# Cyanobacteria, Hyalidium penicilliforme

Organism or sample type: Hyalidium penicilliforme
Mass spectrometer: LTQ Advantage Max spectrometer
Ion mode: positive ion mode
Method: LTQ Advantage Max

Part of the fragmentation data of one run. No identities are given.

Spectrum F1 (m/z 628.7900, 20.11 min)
strong (>30%): 283.9761 418.1096 492.9639 499.5149 546.3351 585.3726 596.4274 597.5873 610.3455 611.3270
medium (5-30%): 215.1544 352.2755 539.2998 583.7791

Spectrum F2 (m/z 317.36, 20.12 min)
strong (>30%): 196.2003 197.1730 235.1829
medium (5-30%): 234.2073 279.3100
weak (<5%): 100.0309 110.0944 124.0732

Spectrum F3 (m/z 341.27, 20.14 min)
strong (>30%): 137.0705 172.1653 214.9676 299.3215 303.2515 305.1555 309.3659 323.2458
medium (5-30%): 106.9577 111.0891 174.0742 222.9929 243.1830 296.6832

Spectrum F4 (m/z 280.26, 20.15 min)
strong (>30%): 245.1499 263.2424
medium (5-30%): 125.0373 184.1982 198.2456 217.1978 221.1230
weak (<5%): 95.0295 149.1182

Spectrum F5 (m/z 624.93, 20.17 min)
strong (>30%): 538.2810 565.2755 581.4506 607.3007
medium (5-30%): 521.3676 537.2524 566.2753

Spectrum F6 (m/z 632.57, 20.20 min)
strong (>30%): 300.9794 317.3785 319.3604 326.7965 394.4531 491.4278 499.3403 573.4406 614.9128
medium (5-30%): 330.1350 378.6987 380.1788 572.2556 615.6283

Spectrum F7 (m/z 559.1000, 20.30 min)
strong (>30%): 499.3399 514.6223 540.3648 541.1831 548.0472
medium (5-30%): 284.1899 293.2302 296.1998 362.8781 516.3950 522.4660 523.5277 542.2040 551.1385

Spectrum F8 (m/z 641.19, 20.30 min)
strong (>30%): 549.2904 623.4311
medium (5-30%): 203.2241 207.1528 221.0943 315.3470 323.2717 343.2844 377.3354 401.3466 483.3654 507.3464 563.4561 581.4064

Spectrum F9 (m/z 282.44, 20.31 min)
strong (>30%): 198.1948 199.2284 200.2516
medium (5-30%): 82.9783 83.9503
weak (<5%): 84.9474 112.0631

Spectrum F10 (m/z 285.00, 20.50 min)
strong (>30%): 88.0315 270.7178
medium (5-30%): 96.8884 102.0705 116.0353 172.1707 177.0518 214.1303 223.0575 240.2181 253.0913 257.2822 267.1606
weak (<5%): 256.2186

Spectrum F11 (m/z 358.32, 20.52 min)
strong (>30%): 196.1146
medium (5-30%): 197.1186 276.1873 278.2497
weak (<5%): 314.1866

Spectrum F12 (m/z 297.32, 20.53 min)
strong (>30%): 265.2437 279.2906
medium (5-30%): 127.9035 129.0540 161.1659 163.0458 174.8757 181.1701 223.2562 225.0741 237.2994 242.0994 249.3005 253.3191

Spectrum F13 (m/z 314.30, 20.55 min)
strong (>30%): 196.1318 232.1423
medium (5-30%): 278.1765
weak (<5%): 109.0778

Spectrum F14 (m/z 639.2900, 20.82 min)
strong (>30%): 551.5007 552.3286
medium (5-30%): 547.2750 553.3263 579.2966 580.3252 607.2416 621.2682
